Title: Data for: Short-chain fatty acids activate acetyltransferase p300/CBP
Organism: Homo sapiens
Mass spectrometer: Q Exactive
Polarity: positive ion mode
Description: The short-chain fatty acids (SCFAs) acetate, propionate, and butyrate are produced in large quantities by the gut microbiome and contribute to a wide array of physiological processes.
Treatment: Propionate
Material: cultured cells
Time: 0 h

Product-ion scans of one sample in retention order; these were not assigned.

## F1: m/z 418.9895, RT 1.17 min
MID-SIZE PEAKS [8-33%]	90.9775 172.9801
BIG PEAKS [>33%]	104.9930 186.9959

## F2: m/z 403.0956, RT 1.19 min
SMALL PEAKS [<8%]	98.9196 104.9930 133.0241 234.0436 275.0508
MID-SIZE PEAKS [8-33%]	229.0090 247.0556
BIG PEAKS [>33%]	62.9828 233.0403

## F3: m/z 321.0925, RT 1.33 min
SMALL PEAKS [<8%]	219.0244
MID-SIZE PEAKS [8-33%]	229.0091
BIG PEAKS [>33%]	62.9828 233.0402

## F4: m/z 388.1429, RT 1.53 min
MID-SIZE PEAKS [8-33%]	275.9478 276.9550 278.9578
BIG PEAKS [>33%]	112.0221

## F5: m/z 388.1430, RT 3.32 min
SMALL PEAKS [<8%]	165.9405 183.9520 277.9577
MID-SIZE PEAKS [8-33%]	277.9437 278.9461 278.9571 294.9662
BIG PEAKS [>33%]	112.0221 275.9478 276.9558

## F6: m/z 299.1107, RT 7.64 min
SMALL PEAKS [<8%]	56.9635 68.0303 70.0661 78.9615 80.9757 84.0816 92.0421 159.1479 173.1377 213.8277 225.0741 264.8692
MID-SIZE PEAKS [8-33%]	211.0583 271.0791
BIG PEAKS [>33%]	299.1108

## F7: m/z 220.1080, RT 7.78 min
SMALL PEAKS [<8%]	144.0685
MID-SIZE PEAKS [8-33%]	162.0747
BIG PEAKS [>33%]	111.0142 161.0712

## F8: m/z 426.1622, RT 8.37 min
SMALL PEAKS [<8%]	262.0911 294.0811
MID-SIZE PEAKS [8-33%]	381.1602
BIG PEAKS [>33%]	380.1567 426.1623

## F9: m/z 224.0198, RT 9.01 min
MID-SIZE PEAKS [8-33%]	112.0175
BIG PEAKS [>33%]	111.0143 113.0101 222.0243 224.0199

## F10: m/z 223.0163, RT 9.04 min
SMALL PEAKS [<8%]	112.0175 113.0101
BIG PEAKS [>33%]	111.0143 221.0209 223.0165

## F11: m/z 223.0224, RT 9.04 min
MID-SIZE PEAKS [8-33%]	111.0143
BIG PEAKS [>33%]	221.0208

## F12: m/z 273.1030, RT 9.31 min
SMALL PEAKS [<8%]	272.0943 273.1259
MID-SIZE PEAKS [8-33%]	272.1189
BIG PEAKS [>33%]	273.1028

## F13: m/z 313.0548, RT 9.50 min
SMALL PEAKS [<8%]	57.0709 209.1179 210.1214 219.0580 237.1125 238.1159 255.0156 255.1244 297.1142
MID-SIZE PEAKS [8-33%]	253.0185 273.1029
BIG PEAKS [>33%]	313.0550
